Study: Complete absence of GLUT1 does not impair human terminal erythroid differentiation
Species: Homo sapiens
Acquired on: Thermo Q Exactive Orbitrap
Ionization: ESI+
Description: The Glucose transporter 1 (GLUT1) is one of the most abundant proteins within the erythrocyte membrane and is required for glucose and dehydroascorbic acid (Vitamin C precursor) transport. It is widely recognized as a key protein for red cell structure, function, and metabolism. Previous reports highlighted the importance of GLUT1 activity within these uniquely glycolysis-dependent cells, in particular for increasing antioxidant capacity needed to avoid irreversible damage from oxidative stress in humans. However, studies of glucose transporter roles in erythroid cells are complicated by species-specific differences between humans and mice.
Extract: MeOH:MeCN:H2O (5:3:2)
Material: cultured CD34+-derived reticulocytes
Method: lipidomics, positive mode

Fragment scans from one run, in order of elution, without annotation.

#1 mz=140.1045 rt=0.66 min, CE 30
```text
56.966   9
57.936   9
58.923   6
66.910   6
74.097   39
98.058   8
98.976   100
98.984   38
99.056   11
111.066   21
112.074   9
116.972   49
116.986   51
134.997   31
140.106   40
```

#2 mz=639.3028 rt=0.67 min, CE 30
```text
92.105   100
104.907   43
301.305   46
310.799   49
```

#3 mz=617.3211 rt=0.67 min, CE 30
```text
56.916   51
61.956   62
92.101   69
92.106   95
164.999   70
339.131   100
```

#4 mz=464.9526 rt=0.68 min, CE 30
```text
92.103   88
120.966   49
136.940   100
244.303   43
323.160   45
```

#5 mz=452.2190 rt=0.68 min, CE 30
```text
56.996   68
92.104   100
114.901   65
143.820   72
163.980   72
280.005   77
394.167   97
```

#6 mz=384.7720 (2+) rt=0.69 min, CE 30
```text
57.371   5
62.061   8
66.257   5
77.480   5
92.102   9
100.087   5
102.092   100
113.040   5
123.117   19
134.568   6
157.455   6
202.107   10
234.176   7
384.771   69
487.845   8
585.369   26
718.511   6
```

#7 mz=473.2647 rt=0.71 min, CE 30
```text
59.061   100
92.101   5
218.081   5
268.842   5
276.936   4
```

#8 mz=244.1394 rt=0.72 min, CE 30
```text
92.104   13
101.009   26
119.019   100
124.025   8
137.029   30
142.035   55
160.046   14
161.066   91
179.076   46
```

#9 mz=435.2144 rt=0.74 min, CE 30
```text
189.180   25
311.223   27
380.998   26
435.213   100
```

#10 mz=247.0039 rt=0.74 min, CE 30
```text
58.957   10
74.980   9
80.005   11
82.033   11
82.946   18
92.102   20
99.921   13
104.993   100
164.930   14
231.776   12
```

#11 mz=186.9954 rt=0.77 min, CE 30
```text
81.969   2
98.985   5
102.096   2
104.993   100
112.932   2
131.938   2
140.995   4
```

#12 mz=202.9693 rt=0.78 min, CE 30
```text
62.983   10
83.868   6
92.100   11
92.105   8
101.009   24
119.019   100
120.966   20
137.029   52
161.066   25
179.076   26
179.978   15
```

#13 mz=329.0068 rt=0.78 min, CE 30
```text
57.002   12
80.991   14
92.104   22
104.993   100
253.994   16
```

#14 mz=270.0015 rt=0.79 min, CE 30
```text
66.767   16
85.852   17
104.993   100
105.996   55
167.091   17
215.318   18
216.279   19
```

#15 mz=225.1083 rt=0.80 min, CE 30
```text
70.058   2
84.082   3
101.009   14
119.019   50
124.024   13
137.029   14
142.035   100
160.045   25
161.066   44
165.051   2
179.076   22
184.082   3
```

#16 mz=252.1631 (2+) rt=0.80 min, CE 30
```text
52.528   39
52.955   38
55.589   36
56.951   39
61.109   40
67.369   42
70.036   47
84.081   100
107.262   45
147.845   44
296.727   54
362.380   66
411.814   51
```

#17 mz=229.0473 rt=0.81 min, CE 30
```text
69.074   9
140.995   57
168.990   100
184.067   12
```

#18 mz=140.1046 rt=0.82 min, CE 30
```text
50.073   6
56.966   7
74.097   16
92.107   8
98.976   100
98.985   27
111.066   14
116.972   56
116.986   68
134.997   35
140.105   37
```

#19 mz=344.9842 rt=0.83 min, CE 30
```text
92.101   20
92.106   28
104.993   100
174.045   12
262.982   14
```

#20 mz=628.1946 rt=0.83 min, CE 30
```text
92.100   80
92.105   100
279.829   52
300.039   58
396.334   55
508.732   66
```

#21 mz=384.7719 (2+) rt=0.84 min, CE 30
```text
62.061   7
63.706   5
83.711   6
84.082   9
92.100   12
92.105   19
95.207   7
102.092   100
123.117   26
193.139   8
202.108   15
211.855   7
234.177   16
244.619   7
284.186   8
334.728   14
384.772   67
514.396   7
516.234   7
585.370   27
```

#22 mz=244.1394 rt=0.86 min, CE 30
```text
63.957   2
71.878   2
73.106   2
89.873   2
92.103   4
101.009   46
119.019   100
124.024   11
137.029   22
142.035   61
143.055   8
160.045   14
161.030   2
161.046   3
161.066   87
179.040   5
179.076   45
184.082   5
```

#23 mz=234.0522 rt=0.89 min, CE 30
```text
59.061   19
92.102   8
106.928   7
133.004   31
133.988   33
151.015   28
151.999   21
157.004   27
174.030   46
175.015   43
175.999   24
192.041   100
194.009   16
```

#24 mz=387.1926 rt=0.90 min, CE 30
```text
63.924   52
86.109   57
97.116   64
105.071   76
331.132   100
360.772   65
```

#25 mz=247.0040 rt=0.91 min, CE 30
```text
60.041   12
62.970   14
66.892   17
98.985   33
104.993   100
```

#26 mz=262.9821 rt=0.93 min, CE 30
```text
65.970   11
92.103   37
104.993   67
116.071   15
119.020   76
137.029   21
161.066   100
165.892   14
179.076   32
198.801   15
```

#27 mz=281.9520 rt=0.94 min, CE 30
```text
102.920   28
104.993   100
156.975   38
184.862   30
199.023   40
216.995   39
240.891   28
```

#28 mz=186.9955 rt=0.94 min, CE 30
```text
81.930   4
92.104   6
98.985   15
104.993   100
140.995   6
```

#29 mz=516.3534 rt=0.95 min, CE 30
```text
87.045   24
92.105   13
163.112   28
193.086   29
219.174   100
249.148   61
305.211   23
```

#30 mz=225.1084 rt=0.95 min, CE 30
```text
84.081   2
92.103   6
100.862   2
101.009   20
119.019   64
124.025   19
137.029   18
142.035   100
143.056   2
160.045   29
161.066   43
179.076   21
184.082   4
```

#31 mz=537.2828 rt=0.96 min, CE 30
```text
83.073   25
92.104   48
175.200   30
236.093   31
331.151   29
346.227   29
537.281   100
```

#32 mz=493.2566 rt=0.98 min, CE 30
```text
77.975   78
92.102   93
127.985   79
266.896   76
476.725   100
```

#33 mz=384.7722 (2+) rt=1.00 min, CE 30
```text
58.114   25
72.586   21
82.782   25
87.885   24
93.129   27
102.092   100
126.425   29
223.393   24
235.204   28
334.729   38
384.771   76
631.397   29
657.389   28
674.371   34
```

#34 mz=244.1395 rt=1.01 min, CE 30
```text
76.101   2
92.100   3
92.105   4
101.009   24
101.950   3
119.019   100
124.024   8
137.029   27
142.035   72
143.055   7
160.046   19
161.030   4
161.066   100
179.040   4
179.076   52
179.979   3
184.082   11
200.149   3
```

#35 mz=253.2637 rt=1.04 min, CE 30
```text
81.071   2
92.106   1
94.958   1
95.086   2
195.164   1
253.264   100
```

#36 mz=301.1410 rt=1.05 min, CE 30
```text
136.940   100
165.935   98
189.008   76
240.230   98
```

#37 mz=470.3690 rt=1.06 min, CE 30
```text
52.031   48
89.060   100
92.101   63
201.990   52
210.876   50
```

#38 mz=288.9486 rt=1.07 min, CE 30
```text
64.978   50
120.967   56
162.976   100
288.947   77
```

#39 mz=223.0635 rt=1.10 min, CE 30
```text
92.104   32
98.976   41
113.091   20
149.024   46
173.839   22
213.900   21
223.064   100
```

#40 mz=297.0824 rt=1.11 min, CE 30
```text
57.901   40
59.061   86
62.963   43
63.990   41
213.942   49
256.262   89
283.029   100
```

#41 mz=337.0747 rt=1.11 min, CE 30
```text
72.004   55
92.101   100
92.106   77
337.073   74
```

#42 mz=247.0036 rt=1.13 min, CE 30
```text
50.056   14
57.059   18
58.046   18
92.101   38
92.106   33
104.993   100
140.994   19
```

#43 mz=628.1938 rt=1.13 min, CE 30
```text
50.830   65
57.624   63
57.758   62
78.735   62
91.058   90
96.173   84
237.747   100
```

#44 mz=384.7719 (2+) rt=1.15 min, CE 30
```text
92.103   88
96.702   67
102.092   100
108.571   57
142.538   73
165.129   67
220.972   76
254.918   62
330.668   69
335.027   69
348.951   73
376.794   70
551.547   87
```

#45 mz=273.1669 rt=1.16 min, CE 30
```text
122.961   26
146.190   28
273.167   100
```

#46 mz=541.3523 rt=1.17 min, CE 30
```text
74.068   87
137.162   96
181.835   100
268.162   93
396.432   98
```

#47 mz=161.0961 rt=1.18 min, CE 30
```text
59.014   11
74.890   11
92.104   20
94.033   13
101.009   21
119.019   100
137.029   25
161.096   62
```

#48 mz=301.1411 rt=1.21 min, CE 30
```text
50.072   53
92.103   68
98.975   92
136.834   58
301.140   100
```

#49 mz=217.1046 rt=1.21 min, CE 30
```text
62.942   5
77.970   6
92.104   19
99.099   7
152.939   8
178.956   7
217.104   100
```

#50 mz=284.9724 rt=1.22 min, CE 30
```text
56.279   48
62.842   45
67.019   42
79.238   45
86.043   57
87.234   48
92.102   100
94.839   46
126.524   50
243.594   57
```

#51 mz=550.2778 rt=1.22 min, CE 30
```text
56.054   61
282.701   70
282.728   100
492.465   78
506.962   67
536.728   63
```

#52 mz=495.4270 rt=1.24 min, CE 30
```text
59.061   100
92.100   5
98.931   5
232.105   5
```

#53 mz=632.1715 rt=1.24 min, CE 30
```text
68.894   48
77.901   48
88.085   48
173.172   48
248.180   49
632.167   100
```

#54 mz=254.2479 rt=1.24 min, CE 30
```text
52.436   21
64.987   25
93.343   27
139.548   24
146.490   30
172.388   33
211.742   32
254.248   100
```

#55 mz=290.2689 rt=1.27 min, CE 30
```text
91.223   22
101.622   19
116.257   22
162.613   19
242.248   44
290.268   100
```

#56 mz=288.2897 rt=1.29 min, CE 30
```text
55.079   7
92.103   20
106.087   21
116.071   8
128.057   9
208.844   9
226.193   8
276.067   7
288.289   100
```

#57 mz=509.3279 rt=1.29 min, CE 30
```text
68.322   54
166.786   59
193.812   58
238.634   68
332.408   61
491.312   100
```

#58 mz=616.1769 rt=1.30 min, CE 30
```text
74.094   27
118.044   31
265.915   37
355.956   35
557.162   53
562.693   32
616.174   100
```

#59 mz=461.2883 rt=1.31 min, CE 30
```text
59.061   45
135.080   88
209.117   100
372.120   33
461.286   81
```

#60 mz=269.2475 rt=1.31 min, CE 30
```text
81.070   26
104.993   100
166.097   25
177.804   23
257.736   22
```

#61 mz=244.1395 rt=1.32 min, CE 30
```text
55.962   2
65.045   2
101.009   22
119.019   81
124.025   5
137.030   24
142.035   57
143.056   3
160.045   19
161.030   4
161.045   3
161.066   100
179.040   3
179.076   50
184.083   5
202.093   2
217.165   2
```

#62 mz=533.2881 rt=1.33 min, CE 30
```text
59.061   96
248.126   100
310.142   69
391.958   90
```

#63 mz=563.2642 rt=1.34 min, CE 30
```text
59.061   10
92.101   3
92.106   2
96.998   2
197.076   2
504.252   5
563.265   100
```
